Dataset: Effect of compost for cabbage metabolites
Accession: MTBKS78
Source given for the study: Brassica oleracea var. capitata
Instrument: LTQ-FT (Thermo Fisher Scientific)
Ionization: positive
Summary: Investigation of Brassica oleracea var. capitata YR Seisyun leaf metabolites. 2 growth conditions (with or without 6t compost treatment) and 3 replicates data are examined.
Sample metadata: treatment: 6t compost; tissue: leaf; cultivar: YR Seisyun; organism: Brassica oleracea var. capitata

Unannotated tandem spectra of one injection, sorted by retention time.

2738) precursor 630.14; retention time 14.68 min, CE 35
VERY STRONG [above 50% of base peak] | 621.22 612.07 611.28 599.29 583.99 575.08 416.29 410.39 384.99 303.33
STRONG [15-50%] | 616.36 613.45 602.14 552.36 549.22 543.35 539.51 522.42 465.09 449.41 443.42 437.35 436.05 426.25 398.25 352.30 267.97 244.25 224.27 195.11
MEDIUM [4-15%] | 516.18 479.24 464.24 336.99 323.30 271.96

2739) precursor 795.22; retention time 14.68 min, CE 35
VERY STRONG [above 50% of base peak] | 736.28 629.70
STRONG [15-50%] | 786.20 785.40 737.27 665.77 628.17 578.75 549.55 541.12 441.64 387.69 384.99
MEDIUM [4-15%] | 778.34 776.55 773.93 745.33 722.57 664.26 632.86 467.48 389.38 313.18 223.31
WEAK [below 4%] | 661.29 647.47

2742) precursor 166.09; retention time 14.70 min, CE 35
VERY STRONG [above 50% of base peak] | 120.13
MEDIUM [4-15%] | 149.14

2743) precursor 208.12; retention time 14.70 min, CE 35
VERY STRONG [above 50% of base peak] | 167.07
STRONG [15-50%] | 191.17 190.13 185.01 152.20 150.93 146.27 138.08 134.20
MEDIUM [4-15%] | 199.04 188.20 180.06 176.11 166.04 164.05 162.14 149.22 148.44 147.33 145.12 133.23 90.24 89.15
WEAK [below 4%] | 193.34 173.06 156.96 135.26 107.14 101.22 70.04

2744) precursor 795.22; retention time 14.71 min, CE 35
VERY STRONG [above 50% of base peak] | 776.59 679.59
STRONG [15-50%] | 774.37 773.63 739.94 737.02 736.17 729.05 713.16 682.29 629.72 549.79 467.66 440.95 401.25 385.10 365.01
MEDIUM [4-15%] | 780.65 703.22 666.50 625.06 584.29 384.22

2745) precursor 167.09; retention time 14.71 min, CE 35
VERY STRONG [above 50% of base peak] | 121.14
STRONG [15-50%] | 120.26
MEDIUM [4-15%] | 150.06

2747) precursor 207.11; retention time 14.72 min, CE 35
VERY STRONG [above 50% of base peak] | 151.11
STRONG [15-50%] | 145.13 133.16 89.18
MEDIUM [4-15%] | 190.08 189.16
WEAK [below 4%] | 175.16 107.28

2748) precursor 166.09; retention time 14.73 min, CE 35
VERY STRONG [above 50% of base peak] | 120.13
MEDIUM [4-15%] | 149.12

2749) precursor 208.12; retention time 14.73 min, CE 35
VERY STRONG [above 50% of base peak] | 190.09 166.98 152.19
STRONG [15-50%] | 180.07 166.01 151.20 145.98 138.10 134.11 133.20
MEDIUM [4-15%] | 191.05 187.69 187.06 184.97 170.22 164.06 162.25 149.09 148.30 108.15 90.18 89.17
WEAK [below 4%] | 208.13 199.23 198.53 186.43 176.23 135.25 106.18

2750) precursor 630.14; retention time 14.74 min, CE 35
VERY STRONG [above 50% of base peak] | 611.38 549.31 464.88 436.12 417.49 415.43 385.08
STRONG [15-50%] | 620.55 614.65 613.15 612.29 602.58 540.52 528.09 515.02 514.05 500.86 436.73 372.88 278.03
MEDIUM [4-15%] | 586.41 480.12 444.22 437.82 399.20 387.02 382.40 367.21 353.48 340.02 244.31
WEAK [below 4%] | 478.92

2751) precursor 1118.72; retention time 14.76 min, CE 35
VERY STRONG [above 50% of base peak] | 1091.46
STRONG [15-50%] | 1044.70

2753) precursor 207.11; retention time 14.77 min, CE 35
VERY STRONG [above 50% of base peak] | 151.12
STRONG [15-50%] | 145.18 133.09 89.08
MEDIUM [4-15%] | 190.11 189.17
WEAK [below 4%] | 175.12 166.08 163.12 117.24 101.23

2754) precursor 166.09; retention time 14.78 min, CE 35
VERY STRONG [above 50% of base peak] | 120.10
MEDIUM [4-15%] | 149.14

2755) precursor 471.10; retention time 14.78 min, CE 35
VERY STRONG [above 50% of base peak] | 396.02 342.10
STRONG [15-50%] | 453.10 308.08
MEDIUM [4-15%] | 325.11 267.09 256.18 199.12 179.12 162.10
WEAK [below 4%] | 407.17 309.09 278.14 274.08 245.01 222.07

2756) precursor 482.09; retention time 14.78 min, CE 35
VERY STRONG [above 50% of base peak] | 464.27 463.26
STRONG [15-50%] | 466.72 465.06 441.04 423.00 400.58 385.19 366.27 348.10 337.20 336.51 283.28 240.14 166.42
MEDIUM [4-15%] | 469.42 465.75 462.54 452.96 451.63 447.56 446.44 435.14 426.28 403.25 369.10 361.98 349.92 320.02 302.20 294.05 270.34 235.43 234.19 226.17 186.90

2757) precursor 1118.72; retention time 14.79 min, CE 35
VERY STRONG [above 50% of base peak] | 872.45
STRONG [15-50%] | 1100.84 1042.93 996.65 668.40 648.32

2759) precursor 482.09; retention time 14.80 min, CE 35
VERY STRONG [above 50% of base peak] | 465.04 385.04
STRONG [15-50%] | 466.07 441.01 438.17 437.27 401.99 380.32 320.34 195.06
MEDIUM [4-15%] | 464.13 419.28 396.25 367.35 366.09 363.95 344.20 290.03 270.44 245.05 240.32 196.13 155.00 139.19
WEAK [below 4%] | 453.80 393.13 350.22

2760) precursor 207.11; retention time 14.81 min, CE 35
VERY STRONG [above 50% of base peak] | 151.16 133.12
STRONG [15-50%] | 145.17 89.22
MEDIUM [4-15%] | 190.03 189.10
WEAK [below 4%] | 179.02 175.15 165.29 101.05

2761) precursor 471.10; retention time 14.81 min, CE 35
VERY STRONG [above 50% of base peak] | 396.09 342.01
STRONG [15-50%] | 453.16 308.12
MEDIUM [4-15%] | 278.04 274.04 267.01 179.10
WEAK [below 4%] | 407.09 325.19 256.22 245.13 199.18

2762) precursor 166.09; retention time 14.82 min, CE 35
VERY STRONG [above 50% of base peak] | 120.05
MEDIUM [4-15%] | 149.05

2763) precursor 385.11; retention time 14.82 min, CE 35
VERY STRONG [above 50% of base peak] | 223.07
MEDIUM [4-15%] | 367.04 352.13 146.13

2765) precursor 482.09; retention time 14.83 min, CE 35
VERY STRONG [above 50% of base peak] | 464.73 384.86
STRONG [15-50%] | 470.31 314.28
MEDIUM [4-15%] | 463.78 450.24 439.90 418.21 414.06 411.10 396.25 378.29 374.82 349.39 348.02 345.26 319.80 304.41 283.11 258.51 257.22 223.70 195.13
WEAK [below 4%] | 448.11 337.01 335.20 326.42 238.14 236.19

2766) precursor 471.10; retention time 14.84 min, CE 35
VERY STRONG [above 50% of base peak] | 396.04 342.05
STRONG [15-50%] | 453.05 308.19
MEDIUM [4-15%] | 325.10 274.02 267.12 199.10 179.14
WEAK [below 4%] | 406.97 272.02 256.21 245.25 221.05 181.11 162.10 158.15

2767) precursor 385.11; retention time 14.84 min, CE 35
VERY STRONG [above 50% of base peak] | 223.08
MEDIUM [4-15%] | 367.09 352.08 146.18
WEAK [below 4%] | 289.05

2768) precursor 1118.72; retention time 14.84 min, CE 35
VERY STRONG [above 50% of base peak] | 907.46

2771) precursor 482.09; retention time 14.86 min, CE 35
VERY STRONG [above 50% of base peak] | 464.33
STRONG [15-50%] | 465.20 384.92 308.07 259.40
MEDIUM [4-15%] | 472.77 469.77 461.56 440.15 421.43 407.19 397.16 369.42 350.19 339.05 336.47 320.10 280.38 276.18 270.14 258.39 230.36 206.31 173.10
WEAK [below 4%] | 441.04 422.21 406.28 396.30

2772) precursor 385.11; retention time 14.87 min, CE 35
VERY STRONG [above 50% of base peak] | 223.07
MEDIUM [4-15%] | 367.04 352.09 146.11
WEAK [below 4%] | 289.09

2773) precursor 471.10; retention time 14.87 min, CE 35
VERY STRONG [above 50% of base peak] | 396.12 342.00
STRONG [15-50%] | 453.18 308.07
MEDIUM [4-15%] | 324.97 274.20 266.94 256.10 199.10 179.12
WEAK [below 4%] | 407.11 309.09 245.07 157.88 147.20

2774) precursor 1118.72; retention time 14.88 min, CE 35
VERY STRONG [above 50% of base peak] | 1054.59 707.20 455.66

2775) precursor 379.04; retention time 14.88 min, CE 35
VERY STRONG [above 50% of base peak] | 310.96
STRONG [15-50%] | 309.99

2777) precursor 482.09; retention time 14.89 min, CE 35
VERY STRONG [above 50% of base peak] | 464.94 464.20 384.93
STRONG [15-50%] | 469.51 402.05 320.01 319.29 253.40 186.14
MEDIUM [4-15%] | 460.22 458.78 397.21 395.94 392.15 357.13 350.63 303.90 302.94 302.26 283.23 276.98 276.23 272.08 270.96 195.33
WEAK [below 4%] | 463.07 441.99 365.99

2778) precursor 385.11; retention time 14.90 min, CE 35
VERY STRONG [above 50% of base peak] | 223.11
MEDIUM [4-15%] | 367.03 146.18
WEAK [below 4%] | 352.10 289.00 265.14

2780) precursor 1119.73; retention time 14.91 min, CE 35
VERY STRONG [above 50% of base peak] | 962.57
STRONG [15-50%] | 1040.20 723.72

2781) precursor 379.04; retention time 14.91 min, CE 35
VERY STRONG [above 50% of base peak] | 310.96
STRONG [15-50%] | 309.96

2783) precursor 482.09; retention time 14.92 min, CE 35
VERY STRONG [above 50% of base peak] | 384.95
STRONG [15-50%] | 465.34 464.42 444.18 436.73 337.10
MEDIUM [4-15%] | 463.18 440.26 422.07 418.45 408.97 361.15 350.34 331.96 319.88 267.15 238.01 227.21 224.89
WEAK [below 4%] | 437.41 434.07 420.04 283.02

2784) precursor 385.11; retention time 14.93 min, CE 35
VERY STRONG [above 50% of base peak] | 223.07
MEDIUM [4-15%] | 367.00 352.12 146.21

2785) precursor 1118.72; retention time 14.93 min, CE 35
VERY STRONG [above 50% of base peak] | 1089.41 857.28
STRONG [15-50%] | 1091.44

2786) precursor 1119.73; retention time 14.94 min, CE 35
VERY STRONG [above 50% of base peak] | 1075.51 962.60
STRONG [15-50%] | 591.45

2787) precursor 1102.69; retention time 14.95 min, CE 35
VERY STRONG [above 50% of base peak] | 1084.55 666.24 665.20
STRONG [15-50%] | 1044.56 648.29 647.30 486.21 485.26
MEDIUM [4-15%] | 1083.62 1073.73 1043.58 989.45 971.59 893.46 892.45 891.51 875.41 746.49 745.37 632.27 608.24 607.35 598.31 536.09 514.36 504.19 487.18 372.22 339.16
WEAK [below 4%] | 1074.51 835.22 834.12 779.39 537.23 392.40 357.11

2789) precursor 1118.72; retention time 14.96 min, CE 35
VERY STRONG [above 50% of base peak] | 624.48
